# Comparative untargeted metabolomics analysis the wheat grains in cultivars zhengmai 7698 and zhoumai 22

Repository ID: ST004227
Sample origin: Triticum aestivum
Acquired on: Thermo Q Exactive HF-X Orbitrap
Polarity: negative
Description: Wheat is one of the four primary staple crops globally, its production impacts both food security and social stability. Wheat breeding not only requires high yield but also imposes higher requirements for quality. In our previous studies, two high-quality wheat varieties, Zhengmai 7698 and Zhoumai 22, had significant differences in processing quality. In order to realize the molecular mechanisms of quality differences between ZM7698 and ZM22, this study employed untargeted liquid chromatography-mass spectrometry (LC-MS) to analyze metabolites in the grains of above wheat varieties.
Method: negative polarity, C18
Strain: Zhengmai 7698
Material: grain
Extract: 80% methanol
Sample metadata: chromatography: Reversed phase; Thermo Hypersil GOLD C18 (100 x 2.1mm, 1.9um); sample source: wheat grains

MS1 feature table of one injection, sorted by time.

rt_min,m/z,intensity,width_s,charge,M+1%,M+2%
7.73,149.0087,5.7e6,5,-,-,-
7.73,285.2073,2.6e6,5,1,17,-
7.73,307.1896,1.6e6,4,1,15,-
7.73,166.0397,1.4e6,4,-,-,-
7.75,870.5490,1.2e6,55,1,52,-
7.81,361.2000,6.3e6,5,1,24,-
7.81,497.1751,1.1e6,5,-,-,-
7.82,429.1872,1.6e6,5,-,-,-
7.82,475.3432,1.5e6,15,1,33,-
7.83,397.1386,3.1e6,8,1,26,-
7.87,381.2648,4.2e6,9,1,25,-
7.87,315.1944,2.3e6,9,-,-,-
7.87,295.1917,2.3e6,5,1,18,-
7.87,317.1733,1.5e6,5,-,-,-
7.88,379.2104,5.8e6,5,1,20,-
7.88,311.2230,3.7e6,5,1,21,-
7.88,518.9674,3.0e6,5,-,-,-
7.88,447.1981,1.9e6,5,1,19,-
7.88,562.9573,1.6e6,5,-,-,-
7.88,515.1854,1.2e6,4,-,-,-
7.89,353.1865,1.3e6,5,-,-,-
7.90,567.1780,4.1e6,5,1,29,-
7.90,317.2097,2.0e6,5,1,22,-
7.90,703.1534,1.6e6,5,-,-,-
7.90,493.1738,1.1e6,5,-,-,-
7.90,613.4452,1.1e6,3,-,-,-
7.91,277.2173,7.6e6,5,1,20,-
7.91,499.1906,6.4e6,5,1,25,-
7.91,635.1658,2.3e6,6,1,27,-
7.91,379.1805,2.3e6,5,1,27,-
7.91,771.1406,1.2e6,5,1,36,-
7.92,276.1605,2.0e6,5,-,-,-
7.92,850.5178,4.1e6,17,1,29,-
7.92,803.5651,3.9e6,60,1,28,-
7.93,855.5041,2.1e6,46,1,46,19
7.93,407.2029,1.6e6,5,-,-,-
7.93,199.1334,1.2e6,5,-,-,-
7.93,583.3654,1.2e6,4,-,-,-
7.94,339.2151,7.3e6,5,1,20,-
7.94,297.1528,5.5e6,8,1,20,-
7.94,553.2854,2.5e6,3,1,28,-
7.94,463.0934,1.5e6,5,-,-,-
7.94,531.0811,1.3e6,5,-,-,-
7.94,599.0689,1.1e6,5,-,-,-
7.94,740.5178,1.1e6,80,1,35,-
7.95,401.1227,8.3e6,5,1,18,-
7.95,469.1101,7.5e6,5,1,18,-
7.95,537.0978,6.4e6,5,1,19,-
7.95,760.5589,4.6e6,25,1,45,-
7.95,605.0855,3.7e6,5,1,26,-
7.95,395.1056,3.6e6,5,1,13,-
7.95,673.0735,2.6e6,5,1,17,-
7.95,741.0616,1.7e6,5,1,21,-
7.95,323.1067,1.6e6,5,-,-,-
7.95,809.0486,1.1e6,6,-,-,-
7.96,849.5142,8.0e6,16,-,-,-
7.96,802.5615,7.6e6,62,-,-,-
7.96,742.5406,1.8e6,52,-,-,-
7.97,620.4254,3.9e6,20,1,25,-
7.97,917.5024,1.2e6,15,1,59,-
7.97,835.5202,1.1e6,21,1,42,-
7.99,415.1293,1.1e6,6,-,-,-
8.00,314.0588,1.2e6,6,-,-,-
8.02,337.1997,4.0e6,4,1,20,-
8.02,483.3119,1.6e6,5,1,35,-
8.02,405.1870,1.1e6,5,-,-,-
8.03,279.1636,2.2e6,14,1,13,-
8.05,721.3662,2.9e6,4,1,42,13
8.05,675.3603,2.5e6,4,1,39,-
8.07,146.9966,3.0e6,164,-,-,-
8.10,160.9759,8.3e6,104,-,-,-
8.10,133.0173,1.1e6,133,-,-,-
8.11,469.1765,1.0e6,8,-,-,-
8.12,333.2049,5.9e6,5,1,21,-
8.12,439.2856,2.4e6,5,1,32,-
8.12,401.1922,1.1e6,4,-,-,-
8.13,299.2228,1.3e6,11,-,-,-
8.15,446.9061,7.8e6,141,-,-,-
8.16,220.1465,1.5e6,4,-,-,-
8.17,611.1653,1.8e6,5,1,28,-
8.18,407.2028,6.2e6,4,1,22,-
8.18,285.2435,4.7e6,10,1,19,-
8.18,475.1903,3.8e6,5,1,22,-
8.18,543.1780,3.3e6,4,1,21,-
8.18,747.4125,2.0e6,4,1,46,-
8.18,353.2310,1.5e6,11,1,23,-
8.18,679.1531,1.5e6,4,-,-,-
8.19,294.9534,1.5e6,161,-,-,-
8.20,269.2123,4.1e6,5,1,18,11
8.20,337.1996,1.6e6,4,-,-,-
8.21,225.0073,1.1e6,8,-,-,-
8.22,721.3660,7.4e6,4,1,35,10
8.22,675.3602,5.5e6,5,1,37,10
8.23,789.3536,1.6e6,4,1,45,-
8.23,397.1354,1.1e6,6,-,-,-
8.25,243.1964,7.4e6,5,1,15,-
8.25,582.8812,6.1e6,126,-,-,-
8.25,650.8688,4.2e6,134,1,16,-
8.25,311.1843,3.9e6,5,1,18,-
8.25,391.2603,1.7e6,5,1,27,-
8.25,854.8310,1.0e6,93,-,-,-
8.28,158.9777,3.8e6,191,-,-,-
8.28,377.3335,3.4e6,16,-,-,-
8.28,306.9192,3.3e6,134,-,-,-
8.28,277.1445,2.4e6,5,1,18,-
8.28,345.1318,1.2e6,4,-,-,-
8.29,238.9315,2.0e6,153,-,-,-
8.30,510.8816,1.9e6,101,-,-,-
8.31,339.2541,1.4e6,4,-,-,-
8.32,279.1635,4.2e6,5,1,15,-
8.32,115.9195,2.2e6,119,-,-,-
8.32,768.5343,1.7e6,43,-,-,-
8.32,601.3232,1.6e6,5,1,41,-
8.32,130.9431,1.6e6,93,-,-,-
8.32,647.3290,1.4e6,6,1,37,-
8.32,319.2253,1.1e6,8,-,-,-
8.33,593.2738,1.9e6,5,1,33,-
8.33,568.9641,1.6e6,5,-,-,-
8.33,313.2386,1.1e6,23,-,-,-
8.34,563.1765,1.6e6,5,1,25,-
8.34,909.1313,1.0e6,5,-,-,-
8.34,767.1395,1.0e6,4,-,-,-
8.35,569.1936,7.6e6,5,1,28,-
8.35,637.1812,4.7e6,5,1,28,-
8.35,363.2155,4.5e6,7,1,21,-
8.35,705.1688,3.1e6,5,1,28,-
8.35,617.4767,2.6e6,3,1,35,-
8.35,355.2021,2.3e6,5,1,23,34
8.35,427.2015,2.2e6,5,1,20,-
8.35,381.1958,2.0e6,5,1,25,-
8.35,495.1893,1.9e6,5,1,25,-
8.35,841.1439,1.8e6,5,1,27,-
8.35,631.1645,1.3e6,5,1,27,-
8.35,699.1513,1.1e6,5,-,-,-
8.36,559.3124,3.7e6,5,1,28,-
8.36,296.2313,2.7e6,7,-,-,-
8.36,773.1564,2.3e6,5,1,26,-
8.38,581.1242,1.2e6,4,-,-,-
8.39,377.1615,7.2e6,5,1,17,-
8.39,385.9389,2.6e6,120,-,-,-
8.39,445.1490,1.6e6,5,-,-,-
8.39,513.1364,1.5e6,5,-,-,-
8.39,112.9873,1.3e6,4,-,-,-
8.40,595.2915,1.2e6,8,-,-,-
8.42,811.3979,2.2e6,9,1,41,-
8.42,527.2860,1.4e6,4,1,28,-
8.42,512.2992,1.1e6,6,-,-,-
8.43,514.8934,7.3e6,136,-,-,-
8.43,342.2648,2.4e6,4,1,21,-
8.43,578.8692,1.7e6,85,-,-,-
8.43,646.8571,1.3e6,61,-,-,-
8.43,455.3168,1.2e6,7,-,-,-
8.44,374.9067,2.3e6,133,-,-,-
8.44,765.3920,2.1e6,10,1,43,13
8.45,505.2575,4.4e6,5,1,25,-
8.45,379.1561,2.4e6,9,1,15,-
8.45,424.2472,2.3e6,4,1,22,-
8.46,269.2123,5.8e6,4,1,18,-
8.46,502.2941,4.3e6,5,1,29,-
8.46,337.1996,2.6e6,4,1,20,-
8.46,630.3029,1.8e6,5,1,31,-
8.47,540.2346,2.0e6,5,1,28,-
8.47,577.2690,1.8e6,6,1,36,-
8.48,239.0595,6.6e6,5,-,-,-
8.48,518.2525,5.1e6,5,1,33,-
8.48,165.0400,5.1e6,6,-,-,-
8.48,225.0249,1.2e6,5,-,-,-
8.48,608.2225,1.2e6,5,1,30,-
8.49,542.2504,7.6e6,5,1,25,5
8.49,610.2381,2.7e6,5,1,24,-
8.49,649.3446,2.4e6,5,1,38,-
8.49,347.1510,2.1e6,5,1,17,-
8.49,224.0269,1.9e6,5,-,-,-
8.49,678.2258,1.8e6,5,1,34,-
8.49,746.2133,1.3e6,4,1,28,-
8.50,149.0086,2.5e6,6,-,-,-
8.50,325.2173,1.1e6,5,-,-,-
8.52,463.2832,3.8e6,4,-,-,-
8.53,859.3565,3.4e6,5,1,39,14
8.53,415.1463,2.4e6,4,-,-,-
8.53,713.3530,1.5e6,5,1,38,39
8.53,509.2886,1.1e6,4,-,-,-
8.53,284.2232,1.0e6,4,-,-,-
8.54,271.2279,7.8e6,5,1,17,-
8.54,397.1351,5.4e6,5,1,19,-
8.54,804.4805,4.2e6,24,-,-,-
8.54,279.2328,3.1e6,5,-,-,-
8.54,339.2151,3.0e6,4,1,18,-
8.54,524.2994,2.8e6,5,1,32,-
8.54,513.3069,2.3e6,5,-,-,-
8.54,745.3637,2.2e6,5,1,43,-
8.54,371.2591,1.6e6,4,1,29,-
8.54,940.4552,1.0e6,23,-,-,-
8.54,313.2385,1.8e6,5,1,17,-
8.54,335.2205,1.0e6,4,-,-,-
8.55,267.1578,1.8e6,4,-,-,-
8.55,367.2466,1.7e6,12,-,-,-
8.55,471.1202,1.4e6,5,-,-,-
8.55,199.1698,1.4e6,4,-,-,-
8.55,607.0957,1.1e6,4,-,-,-
